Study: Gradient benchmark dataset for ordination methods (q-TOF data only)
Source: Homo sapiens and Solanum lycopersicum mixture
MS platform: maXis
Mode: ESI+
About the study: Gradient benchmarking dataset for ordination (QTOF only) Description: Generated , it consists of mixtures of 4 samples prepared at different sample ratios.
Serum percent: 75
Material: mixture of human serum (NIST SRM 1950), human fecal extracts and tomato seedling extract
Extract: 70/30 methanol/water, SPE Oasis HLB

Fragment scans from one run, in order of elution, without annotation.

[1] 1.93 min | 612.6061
strong (>30%): 110.0718 263.1395
medium (5-30%): 112.0857 127.0878 129.0666 155.0833 213.0874 225.0968 264.1418 296.1283 303.0467 310.1523 462.2131 492.2188

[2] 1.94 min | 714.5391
strong (>30%): 110.0720 186.1236 263.1383
medium (5-30%): 127.0857 136.0754 155.0799 169.0960 225.0957 235.1167 264.1424 310.1407 333.1724 351.1784 464.2162

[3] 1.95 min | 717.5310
strong (>30%): 110.0720 186.1235 263.1393
medium (5-30%): 127.0883 155.0797 213.0836 219.1235 225.0945 264.1460 310.1377 334.1581 351.1753 421.1816 443.2080

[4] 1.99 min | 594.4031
strong (>30%): 255.2093 576.3909 577.3947
medium (5-30%): 121.1000 147.1144 149.0956 161.1342 173.1336 256.2145 273.2195 435.2747 436.2790 578.3973 594.3986

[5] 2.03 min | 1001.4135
strong (>30%): 136.0748
medium (5-30%): 91.0561 101.0719 115.0851 120.0654 137.0807 219.1357 223.1101 226.1188 244.0903 299.1381 622.0276 961.3043 977.6139

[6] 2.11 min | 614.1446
strong (>30%): 331.0981
medium (5-30%): 110.0680 203.0269 216.0867 237.0310 263.1331 287.0525 288.0564 308.0244 334.1631 335.1633 361.0191 379.0469 471.0936

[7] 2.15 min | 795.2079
strong (>30%): 110.0716 263.1382
medium (5-30%): 155.0831 209.1021 213.0871 235.1135 264.1456 310.1395 311.1361 400.1999 492.2192 655.2713 711.9369 729.9324

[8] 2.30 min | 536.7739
strong (>30%): 527.7647 528.2668
medium (5-30%): 112.0760 145.0518 161.1335 255.2077 414.3337 415.3367 479.1380 528.7676
weak (<5%): 97.0282 124.1145 329.0866 529.2695

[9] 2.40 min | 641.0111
strong (>30%): 602.0217
medium (5-30%): 310.9912 337.2010 455.9565 455.9882 518.0084 521.9954 540.0059 562.0073 582.0136 603.0216 619.9676 637.9748 641.0024

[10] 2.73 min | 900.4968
strong (>30%): 900.4962
medium (5-30%): 104.0440 145.0521 255.2101 287.0614 396.3271 414.3408
weak (<5%): 138.0603

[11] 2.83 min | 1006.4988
strong (>30%): 263.1388 367.2329 395.2287 464.2134 1006.4894
medium (5-30%): 155.0826 264.1384 310.1407 400.1925 446.2055 563.2808 792.3464 808.8823 809.3820

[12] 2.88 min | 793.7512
strong (>30%): 183.1498 213.0868 284.1234
medium (5-30%): 185.0903 197.1279 211.1453 231.0596 339.2056 340.2079 443.1445 514.1785 711.9341 763.9187 764.4239

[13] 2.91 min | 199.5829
strong (>30%): 113.1069 139.0528 165.0695 166.0775 177.0584 178.0610 183.0280
medium (5-30%): 128.9557 135.9435 167.0719 179.0741 184.0225 187.0204 196.0771

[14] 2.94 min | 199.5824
strong (>30%): 113.1072 139.0542 165.0697 177.0576 183.0266
medium (5-30%): 111.0943 115.0570 128.9267 140.0539 166.0664 178.0675 196.0611 196.0791 197.0796

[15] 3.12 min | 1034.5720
strong (>30%): 416.3520 1032.5330
medium (5-30%): 133.0494 145.0487 163.0573 255.2121 273.2212 295.1044 325.1100 396.3226 398.3466 414.3382 417.3572 578.3978

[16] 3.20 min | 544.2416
strong (>30%): 275.9928 416.3519 417.3540
medium (5-30%): 161.1337 173.9617 215.9718 255.2120 273.2212 276.9998 287.9892 288.9964 378.0266 379.0297 398.3413

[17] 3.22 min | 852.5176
strong (>30%): 852.5103
weak (<5%): 107.0873 276.0018 355.0235 416.3468 622.0314 850.5002

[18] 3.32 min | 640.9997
strong (>30%): 602.0215
medium (5-30%): 175.0394 227.0786 311.0901 351.0840 352.0869 393.9822 538.0153 540.0076 582.0120 603.0339 619.9719 637.9597
weak (<5%): 517.9788

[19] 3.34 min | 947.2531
strong (>30%): 207.0654 301.0365 639.1340
medium (5-30%): 208.0692 273.0390 303.0894 338.1024 371.0394 479.1005 480.0943 621.1282 622.1130 640.1342 641.1446

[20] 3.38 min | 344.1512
strong (>30%): 145.0294 177.0534
medium (5-30%): 89.0391 91.0558 117.0325 119.0526 133.0664 135.0424 144.9833 151.0775 178.0620
weak (<5%): 115.0752 146.0335 149.0581

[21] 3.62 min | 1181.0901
strong (>30%): 186.0740 204.0868 217.0831 274.0927
medium (5-30%): 126.0558 138.0531 144.0688 189.0865 205.0900 275.0950 292.1046 417.3391 578.4059 579.4022

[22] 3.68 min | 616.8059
strong (>30%): 145.0286 159.1167 163.0585 177.0548 247.9357 255.1228 290.9317 331.9621 335.1640 413.9767 416.3504 540.0102 558.0128 616.8036

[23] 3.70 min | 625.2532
strong (>30%): 622.0290 623.0323
medium (5-30%): 477.9891 540.0059 558.0170
weak (<5%): 331.9528 393.9703 413.9770 415.9744 455.9875 475.9949 541.0089

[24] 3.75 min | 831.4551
strong (>30%): 215.1391 343.2075
medium (5-30%): 101.0734 185.1676 187.1429 217.1306 228.1328 245.1248 272.1671 277.1227 328.2201 344.2147 358.2156 505.2862

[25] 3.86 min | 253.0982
strong (>30%): 104.0513 182.0962
medium (5-30%): 105.0611 183.1015
weak (<5%): 93.0703 168.9128 204.9329

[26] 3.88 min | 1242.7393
strong (>30%): 138.0543 168.0654 204.0861
medium (5-30%): 126.0550 139.0599 186.0770 201.0951 217.0803 316.1044 366.1438 401.2099 512.2019 532.1820 556.1689

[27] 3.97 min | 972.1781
strong (>30%): 217.0817 274.0930 292.1027
medium (5-30%): 126.0547 144.0639 161.0934 167.0338 186.0767 189.0874 197.0448 204.0859 256.0833 275.0943 288.1184

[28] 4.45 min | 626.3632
strong (>30%): 623.0312 624.0326
medium (5-30%): 414.3030 478.9932 541.0103 559.0203
weak (<5%): 393.9782 415.9764 456.9874 476.9949 477.9947 540.0040 542.0093 622.0360

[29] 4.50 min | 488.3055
strong (>30%): 81.0686 141.0669 166.0941 209.0799 212.0832 229.0912 315.1874 317.1735 452.2629 470.2889 471.3044

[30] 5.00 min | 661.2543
strong (>30%): 619.2402 620.2430
medium (5-30%): 339.2177 501.1683 559.2180 560.2185 561.2221 587.2180 602.0257 621.2442 661.2514
weak (<5%): 531.2218 533.2035 534.7465

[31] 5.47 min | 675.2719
strong (>30%): 675.2645
medium (5-30%): 497.1797 643.2361 644.2461 645.2488 646.2466 657.2547 658.2577
weak (<5%): 556.1942 557.1948 558.2027 616.2206 659.2775 673.3516

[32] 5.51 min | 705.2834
strong (>30%): 705.2773
medium (5-30%): 513.1729 515.1794 614.2469 615.2182 615.2473 616.2347 622.0405 644.0007 673.2445 674.2515 675.2611 687.2637
weak (<5%): 688.2691

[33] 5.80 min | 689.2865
strong (>30%): 658.2623 689.2814
medium (5-30%): 657.2532 659.2679 660.2659 671.2667 673.2697
weak (<5%): 497.1835 540.0029 556.1928 557.2096 630.2448 644.2446 672.2815

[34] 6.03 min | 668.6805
strong (>30%): 293.0555 358.1631 622.0292
medium (5-30%): 158.9954 275.0430 277.1443 294.0594 311.0671 317.1802 318.1830 321.0495 335.1775 358.6661 623.0189

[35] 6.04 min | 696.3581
strong (>30%): 261.2218 277.1390 358.1656 358.6653 537.3040
medium (5-30%): 243.2085 262.2243 293.0554 311.0652 321.0459 353.2677 359.1639 538.3052 615.3278

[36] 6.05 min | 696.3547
strong (>30%): 358.1653 537.3029
medium (5-30%): 135.1167 243.2102 261.2213 277.1378 293.0564 311.0660 321.0475 353.2690 358.6654 359.1675 538.3098 696.3570

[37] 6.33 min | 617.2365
strong (>30%): 282.9777 317.1781 617.2290
medium (5-30%): 182.9958 201.0054 246.9572 264.9673 283.0196 300.9896 318.1827 335.1904 357.0194 540.0046 557.2104

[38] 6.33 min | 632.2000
strong (>30%): 333.1513
medium (5-30%): 245.9807 262.9326 270.9571 298.9519 331.1472 332.1403 334.1519 335.2562 363.2508 371.9818 372.9858 374.9872 407.1786

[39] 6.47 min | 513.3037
strong (>30%): 104.1071 311.2570 457.2310
medium (5-30%): 95.0865 146.9825 184.0697 198.9696 240.1011 267.1235 447.1847 458.2288 473.2007 476.3134 511.2910

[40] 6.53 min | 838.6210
strong (>30%): 838.6208
medium (5-30%): 184.0765 255.2135 256.2146 820.5996 821.6103
weak (<5%): 114.0869 147.1180 149.1311 161.1311 163.1497 261.2267 355.2208 539.2500

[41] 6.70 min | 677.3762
strong (>30%): 677.3702
medium (5-30%): 240.0976 515.3124 516.3157
weak (<5%): 96.0480 105.0732 123.0411 124.0220 184.0713 195.1026 337.2799 577.6500 622.0334

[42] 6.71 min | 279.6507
strong (>30%): 136.9315 184.0732 190.9605
medium (5-30%): 104.1056 110.9761 124.9988 135.9263 154.9431 172.9528 180.9589 198.9705 216.9777 228.9780 240.1016

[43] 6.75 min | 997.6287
strong (>30%): 184.0739 520.3394
medium (5-30%): 104.1066 185.0771 502.3312 521.3400
weak (<5%): 483.2526 520.2539 542.3326 631.3659 671.1146

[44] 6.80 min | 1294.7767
strong (>30%): 1294.7640
medium (5-30%): 104.1038 184.0724 255.2093 273.2190 398.3456 416.3528 417.3547 544.3381 566.3329 696.4584 838.6187
weak (<5%): 387.2567 839.6176

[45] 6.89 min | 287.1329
strong (>30%): 184.0740 214.9399 256.0024
medium (5-30%): 104.1056 140.9864 185.0782 188.9265 196.9291 231.9281 237.9932 240.1006 252.9549 270.9668 272.9909

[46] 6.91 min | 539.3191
strong (>30%): 104.1076 483.2476
medium (5-30%): 146.9821 184.0732 240.0992 337.2071 337.2732 473.1955 484.2518 502.3291
weak (<5%): 319.1956 455.1883 502.2646 503.3299

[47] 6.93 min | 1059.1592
strong (>30%): 104.1075 483.2481 542.3214
medium (5-30%): 484.2524 520.3376 534.3530 543.3248
weak (<5%): 105.1105 184.0736 539.3171 544.3362

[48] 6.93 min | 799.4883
strong (>30%): 104.1080 483.2465 542.3206
medium (5-30%): 105.1113 184.0737 337.2715 473.2025 484.2496 502.3315 503.3318 520.3375 539.3137 539.8171 543.3237

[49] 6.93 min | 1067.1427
strong (>30%): 104.1072 184.0728 520.3401 521.3434 544.3380
medium (5-30%): 483.2486 484.2537 522.3470 542.3229 543.3265 545.3424 546.3477 1063.6653 1064.6714

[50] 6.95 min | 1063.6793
strong (>30%): 104.1077 184.0733 520.3397 542.3214 544.3393
medium (5-30%): 483.2477 484.2522 521.3422 526.3310 543.3244 545.3428 1063.6692
weak (<5%): 502.3288 546.3445

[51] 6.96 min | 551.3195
strong (>30%): 104.1075 184.0744
medium (5-30%): 105.1135 185.0782 216.9771 240.1015 319.1949 337.2084 343.1946 473.1999 479.1868 497.2036 502.3279 526.3266

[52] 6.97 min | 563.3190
strong (>30%): 104.1073 507.2496
medium (5-30%): 146.9826 184.0729 343.1941 361.2753 479.1875 508.2500 526.3228
weak (<5%): 344.1971 383.2578 463.2171 497.1996 527.3292

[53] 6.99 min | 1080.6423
strong (>30%): 104.1071 507.2473 566.3203
medium (5-30%): 333.1504 508.2505 567.3255 568.3336
weak (<5%): 105.1110 184.0741 406.1790 520.3331 544.3439 563.2906 569.3365

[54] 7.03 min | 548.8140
strong (>30%): 104.1069 184.0726 185.0757
medium (5-30%): 124.9983 186.0771 275.0446 317.1795 343.1864 546.3538
weak (<5%): 86.0967 131.0015 170.9953 258.1147 335.1956

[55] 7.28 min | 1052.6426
strong (>30%): 496.3391
medium (5-30%): 104.1077 184.0737 478.3279 497.3432
weak (<5%): 498.3456 518.3204

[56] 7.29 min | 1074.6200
strong (>30%): 104.1080 459.2451 496.3395 518.3198
medium (5-30%): 184.0720 460.2526 478.3274 497.3444 519.3224 520.3281
weak (<5%): 185.0764 479.3293 498.3468 539.2825

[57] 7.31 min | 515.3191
strong (>30%): 104.1077 313.2735 459.2477
medium (5-30%): 146.9815 184.0732 216.9783 478.3297
weak (<5%): 198.9682 240.0982 334.9623 415.2220 449.1982 460.2512 479.3304

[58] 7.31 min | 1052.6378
strong (>30%): 496.3397
medium (5-30%): 104.1075 184.0734 478.3284 497.3433
weak (<5%): 498.3465

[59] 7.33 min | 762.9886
strong (>30%): 104.1081
medium (5-30%): 105.1081 184.0724 240.0967 313.2733 459.2465 478.3276 496.3382 518.3206 519.3382
weak (<5%): 86.0986 449.1984 478.2625 515.3091

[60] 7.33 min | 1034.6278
strong (>30%): 184.0723 496.3410
medium (5-30%): 104.1060 478.3290 497.3422
weak (<5%): 105.1108 479.3355 498.3422 518.3139

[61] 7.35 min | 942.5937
strong (>30%): 184.0740 496.3397
medium (5-30%): 104.1068 478.3301 497.3415
weak (<5%): 459.2457 479.3380 498.3541 518.3223

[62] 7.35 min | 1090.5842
strong (>30%): 104.1080 184.0743 496.3373
medium (5-30%): 105.1089 239.2375 459.2640 478.3218 497.3402 498.3352 518.3193 534.2993 539.2849 595.2448 1090.5706

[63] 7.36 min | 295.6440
strong (>30%): 184.0759 256.0034
medium (5-30%): 104.1070 188.9265 196.9328 214.9419 223.9997 231.9338 237.9924 254.0088 258.0090 272.9964 274.0122 281.0107

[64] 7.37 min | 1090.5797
strong (>30%): 104.1079 496.3399 1090.5776
medium (5-30%): 105.1078 184.0743 313.2705 459.2422 478.3340 497.3418 518.3145 519.3345 539.2894 595.2425 596.2491

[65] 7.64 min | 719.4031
strong (>30%): 719.3971
medium (5-30%): 251.1205 469.2066 491.2636
weak (<5%): 147.1149 163.1129 176.9811 184.0702 237.1151 267.0911 470.2031 492.2651

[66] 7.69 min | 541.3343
strong (>30%): 104.1074 485.2632
medium (5-30%): 146.9811 184.0744 339.2187 339.2903 475.2121 486.2676 504.3443 539.3205
weak (<5%): 105.1097 240.1019 441.2344 505.3451

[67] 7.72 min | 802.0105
strong (>30%): 104.1079 184.0725 485.2672 544.3405
medium (5-30%): 105.1101 240.1006 339.2903 486.2639 504.3514 505.3485 511.7902 512.2873 522.3583 545.3453

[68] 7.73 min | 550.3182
strong (>30%): 184.0734 504.3448
medium (5-30%): 104.1075 185.0776 186.0665 240.0973 273.0106 282.0055 314.0302 355.1984 505.3468 520.2408 522.2429 522.3675

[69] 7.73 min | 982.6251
strong (>30%): 104.1073 184.0730 522.3559
medium (5-30%): 485.2616 504.3466 522.2909 523.3595 524.3812 544.3386
weak (<5%): 105.1066 185.0782 486.2809 700.1566 763.8217

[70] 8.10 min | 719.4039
strong (>30%): 719.3990
medium (5-30%): 102.0870 137.0933 215.1770 274.0193 441.1737 519.2967 543.3570 615.2862 622.0206

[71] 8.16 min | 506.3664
strong (>30%): 104.1081 184.0724
medium (5-30%): 166.0683 181.0272 240.0969 506.3592
weak (<5%): 86.1001 123.0402 125.0042 188.9247 189.0149 227.0401 232.8979 337.2773

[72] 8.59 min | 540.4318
strong (>30%): 340.3193 341.3250
medium (5-30%): 102.0928 123.1151 146.9835 200.9820 283.2668 366.3309 540.4312
weak (<5%): 128.1124 218.9959 257.0176 284.2599 323.1048

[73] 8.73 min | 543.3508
strong (>30%): 104.1070 487.2790
medium (5-30%): 146.9822 184.0722 216.9781 240.0977 341.3023 477.2270 506.3606
weak (<5%): 296.9456 334.9579 488.2823 507.3606 508.3583

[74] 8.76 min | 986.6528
strong (>30%): 184.0730 524.3735 525.3748
medium (5-30%): 104.1082 506.3614 546.3568
weak (<5%): 184.0450 526.3675

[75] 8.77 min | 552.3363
strong (>30%): 104.1085 184.0735 506.3596
medium (5-30%): 86.0974 125.0019 224.0002 240.0990 282.0110 341.2999 447.2934 507.3692 522.2635 524.2640 524.3699

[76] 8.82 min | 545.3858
strong (>30%): 104.1081 146.9815 487.2788
medium (5-30%): 184.0753 193.1201 211.1286 341.3058 342.3031 488.2849 489.2833 506.3649
weak (<5%): 337.2082 341.2542 545.3853

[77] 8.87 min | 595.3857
strong (>30%): 595.3810
medium (5-30%): 145.0016 184.0679 228.9779
weak (<5%): 199.1405 313.2170 509.2654

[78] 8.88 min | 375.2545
strong (>30%): 375.2516
medium (5-30%): 249.1083
weak (<5%): 247.9371

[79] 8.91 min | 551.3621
strong (>30%): 551.3553
medium (5-30%): 184.0713
weak (<5%): 465.2255

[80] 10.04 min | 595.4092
strong (>30%): 317.1787 335.1898
medium (5-30%): 318.1831 336.1914
weak (<5%): 319.1836 358.2028

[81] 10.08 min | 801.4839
strong (>30%): 801.4779
medium (5-30%): 184.0736 305.1764 333.2021 491.2597 492.2717
weak (<5%): 238.0636 289.1901 451.9039 491.3396

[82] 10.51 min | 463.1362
strong (>30%): 223.0636 225.0421 299.0612
medium (5-30%): 184.9499 207.0322 226.0433 227.0233 227.0411 281.0514 283.0329 285.0102 300.0623 301.0578 355.0699

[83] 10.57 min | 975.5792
strong (>30%): 353.2651 644.0057 697.3331 698.3469
medium (5-30%): 337.1700 682.3518 814.5272

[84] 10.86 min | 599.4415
strong (>30%): 319.1930 337.2049
medium (5-30%): 320.1975 338.2087
weak (<5%): 105.0719 145.1021 157.1141 175.1077 201.1599 213.1226 221.1281 355.2153 360.2180

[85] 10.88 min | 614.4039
strong (>30%): 295.0983 332.1455 334.1605 335.1645
medium (5-30%): 255.0662 264.0840 275.0719 277.0897 278.0948 291.1002 309.1107 333.1469 336.1750 337.1609

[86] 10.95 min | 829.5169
strong (>30%): 829.5142
medium (5-30%): 87.0817 129.0524 184.0694 313.2627 507.3965 508.3895 519.2877 519.3303 551.2842 552.2741

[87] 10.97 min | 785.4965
strong (>30%): 184.0732
weak (<5%): 184.0380 185.0742 275.2091 335.2552 491.2728 507.2716

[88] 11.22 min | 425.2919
strong (>30%): 425.2899
weak (<5%): 177.0089 268.0865 270.1068 285.0990 313.1311 317.1777

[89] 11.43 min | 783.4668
strong (>30%): 184.0741 783.4614
medium (5-30%): 185.0721 491.2646 533.2659
weak (<5%): 171.1176 291.1956 309.2065 313.2686 315.1936 316.2026 492.2697 534.2708 621.4025

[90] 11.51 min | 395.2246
strong (>30%): 116.9826 173.0113 174.9902 181.0487 189.0053 191.0008
medium (5-30%): 142.9993 157.0196 177.0006 184.9831 185.0093 187.0036 199.0253 203.0171

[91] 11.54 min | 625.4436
strong (>30%): 622.0290 623.0322
medium (5-30%): 477.9883 540.0060
weak (<5%): 331.9535 393.9701 413.9755 415.9722 455.9866 475.9908 541.0087 558.0162
